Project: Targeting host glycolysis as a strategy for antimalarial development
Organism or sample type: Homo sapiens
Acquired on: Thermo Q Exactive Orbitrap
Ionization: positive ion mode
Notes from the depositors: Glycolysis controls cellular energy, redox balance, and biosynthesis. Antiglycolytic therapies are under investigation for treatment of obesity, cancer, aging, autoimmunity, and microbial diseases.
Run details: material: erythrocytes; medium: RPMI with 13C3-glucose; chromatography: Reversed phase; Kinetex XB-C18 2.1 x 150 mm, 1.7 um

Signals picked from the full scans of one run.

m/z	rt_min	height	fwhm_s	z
79.022	0.08	1.2e8	5	-
79.022	0.13	1.1e8	17	-
220.118	0.29	3.6e5	6	-
79.019	0.37	1.2e6	5	-
141.959	0.38	2.4e6	9	1
159.969	0.38	1.4e6	9	-
182.985	0.38	1.2e6	9	-
149.940	0.38	9.2e5	9	-
172.956	0.38	8.9e5	9	-
131.930	0.38	7.1e5	9	-
110.021	0.38	6.5e5	5	-
184.986	0.38	5.6e5	43	-
111.021	0.38	4.4e5	22	-
139.988	0.38	3.4e5	44	-
161.970	0.38	2.9e5	24	-
113.964	0.41	3.0e6	11	1
98.513	0.41	1.4e6	9	-
99.513	0.41	8.5e5	41	-
131.974	0.41	7.7e5	11	-
154.990	0.41	7.2e5	11	-
140.951	0.41	4.6e5	13	-
100.511	0.41	3.5e5	23	-
116.972	0.43	3.3e5	44	-
74.061	0.46	1.5e7	8	-
81.018	0.46	4.7e6	41	-
135.945	0.46	3.2e5	44	-
79.019	0.47	1.4e6	7	-
199.988	0.49	3.4e5	50	-
74.061	0.50	1.4e7	2	-
79.022	0.54	9.5e7	4	-
74.061	0.54	1.3e7	3	-
79.022	0.59	9.0e7	10	-
135.102	0.66	1.2e6	45	-
74.061	0.68	1.4e7	5	-
79.022	0.74	8.8e7	3	-
74.061	0.74	1.5e7	11	-
169.977	0.75	3.1e5	49	-
79.019	0.77	1.5e6	3	-
100.076	0.85	8.3e6	5	-
79.019	0.85	1.5e6	5	-
79.019	0.88	1.6e6	7	-
79.022	0.95	8.3e7	7	-
149.023	0.97	5.1e6	12	-
82.538	0.98	5.8e6	2	-
251.829	0.98	3.3e5	9	-
74.061	1.00	1.4e7	14	-
100.076	1.00	8.5e6	9	-
110.009	1.00	4.8e6	2	-
94.545	1.00	5.8e5	5	-
79.025	1.00	4.8e5	7	-
179.991	1.01	5.2e5	5	-
94.046	1.02	2.3e7	3	1
79.019	1.02	3.2e6	8	-
70.014	1.02	1.9e6	6	-
124.041	1.02	1.5e6	2	-
72.029	1.02	1.4e6	6	-
71.530	1.02	1.3e6	5	-
84.960	1.02	1.2e6	6	-
156.014	1.02	1.1e6	5	-
145.035	1.02	9.6e5	5	-
106.005	1.02	8.5e5	5	-
102.971	1.02	7.5e5	6	-
146.996	1.02	6.9e5	5	-
163.045	1.02	5.2e5	5	-
93.603	1.02	5.2e5	7	-
252.163	1.02	4.8e5	6	-
91.045	1.02	4.7e5	5	-
168.445	1.02	4.1e5	6	-
170.066	1.02	3.8e5	5	-
149.030	1.02	3.7e5	5	-
207.986	1.02	3.6e5	5	-
161.030	1.02	3.5e5	5	-
159.014	1.02	3.3e5	5	-
172.046	1.02	3.2e5	5	-
124.025	1.02	3.1e5	5	-
177.025	1.02	2.9e5	5	-
82.538	1.03	4.5e7	4	1
128.019	1.03	4.4e7	5	1
151.035	1.03	3.5e7	5	1
123.041	1.03	1.6e7	5	1
100.025	1.03	1.5e7	5	1
71.030	1.03	8.6e6	6	-
83.537	1.03	7.2e6	5	-
82.015	1.03	6.9e6	5	1
73.533	1.03	6.6e6	4	-
242.000	1.03	6.4e6	4	1
83.038	1.03	5.9e6	5	-
129.020	1.03	5.5e6	5	1
152.036	1.03	4.4e6	5	1
95.045	1.03	3.9e6	4	-
218.984	1.03	3.7e6	5	1
90.527	1.03	3.5e6	6	-
125.987	1.03	3.5e6	6	-
94.546	1.03	3.0e6	3	-
118.035	1.03	3.0e6	6	1
83.040	1.03	2.9e6	5	-
112.007	1.03	2.5e6	5	-
101.031	1.03	2.4e6	5	-
111.010	1.03	2.0e6	5	-
165.007	1.03	2.0e6	5	1
101.026	1.03	1.9e6	5	-
94.547	1.03	1.9e6	4	-
223.989	1.03	1.7e6	4	1
143.997	1.03	1.6e6	6	-
188.023	1.03	1.3e6	5	1
167.013	1.03	1.2e6	4	-
200.973	1.03	1.1e6	5	1
74.531	1.03	1.0e6	3	-
169.046	1.03	1.0e6	5	-
81.521	1.03	1.0e6	4	-
91.543	1.03	9.3e5	7	-
83.015	1.03	8.9e5	5	-
74.033	1.03	8.8e5	3	-
142.035	1.03	8.7e5	5	-
89.524	1.03	7.1e5	5	-
85.089	1.03	6.4e5	6	-
97.992	1.03	6.2e5	7	-
72.082	1.03	5.7e5	7	-
192.062	1.03	5.6e5	5	-
111.013	1.03	5.6e5	5	-
239.967	1.03	5.5e5	5	-
98.551	1.03	5.4e5	5	-
216.951	1.03	5.3e5	5	-
99.532	1.03	5.2e5	10	-
68.983	1.03	5.1e5	5	-
203.077	1.03	4.8e5	4	-
84.038	1.03	4.8e5	5	-
74.034	1.03	4.7e5	3	-
160.046	1.03	4.4e5	5	-
165.051	1.03	4.3e5	5	-
244.947	1.03	3.7e5	5	-
137.012	1.03	3.7e5	5	-
71.532	1.03	3.5e5	6	-
92.026	1.03	3.4e5	3	-
95.546	1.03	3.3e5	3	-
257.977	1.03	3.2e5	5	-
182.962	1.03	2.9e5	3	-
141.051	1.04	2.8e6	5	1
265.016	1.04	2.1e6	4	1
112.539	1.04	1.2e6	4	-
164.067	1.04	8.8e5	4	-
114.559	1.04	5.0e5	4	-
105.004	1.05	6.4e6	5	-
146.030	1.05	3.1e6	6	1
86.993	1.05	2.9e6	5	1
132.998	1.05	1.1e6	5	1
107.001	1.05	9.7e5	5	-
77.009	1.05	4.9e5	6	-
286.958	1.05	4.4e5	5	-
174.025	1.05	3.9e5	5	-
234.961	1.05	3.1e5	5	-
203.223	1.06	1.1e7	4	1
147.113	1.06	4.7e6	4	1
129.139	1.06	3.8e6	5	1
133.097	1.06	3.1e6	4	-
116.071	1.06	2.5e6	5	-
130.086	1.06	2.2e6	5	-
112.113	1.06	1.7e6	6	1
84.082	1.06	1.3e6	8	-
80.035	1.06	5.0e5	7	-
151.009	1.06	4.5e5	6	-
70.066	1.06	3.7e5	6	-
146.165	1.07	1.1e7	5	1
157.084	1.07	2.0e6	6	1
215.223	1.07	2.0e6	5	1
156.077	1.07	2.0e6	5	-
271.188	1.07	1.1e6	10	1
268.960	1.07	6.2e5	3	-
318.937	1.07	6.1e5	3	-
334.911	1.07	4.5e5	3	-
110.072	1.07	4.2e5	5	-
171.099	1.07	3.7e5	6	-
201.072	1.07	3.6e5	4	-
185.115	1.07	3.3e5	6	-
122.925	1.08	1.0e7	2	-
272.944	1.08	1.4e6	3	1
204.957	1.08	1.0e6	3	-
122.058	1.08	8.2e5	8	-
245.079	1.08	3.5e5	8	-
386.925	1.08	3.3e5	3	-
402.899	1.08	3.1e5	4	-
106.951	1.09	2.8e6	3	-
288.918	1.09	2.0e6	4	1
239.162	1.09	1.9e6	8	-
304.892	1.09	1.9e6	4	1
320.866	1.09	1.5e6	4	1
301.141	1.09	1.3e6	8	1
440.867	1.09	1.1e6	4	1
356.906	1.09	9.2e5	4	-
372.880	1.09	9.2e5	4	-
424.893	1.09	8.6e5	4	1
456.841	1.09	8.2e5	3	-
236.905	1.09	7.8e5	4	-
88.024	1.09	7.4e5	37	-
508.855	1.09	5.9e5	4	-
388.854	1.09	5.4e5	4	-
340.932	1.09	5.0e5	4	-
592.816	1.09	4.8e5	3	-
576.842	1.09	4.8e5	3	-
492.881	1.09	4.7e5	4	-
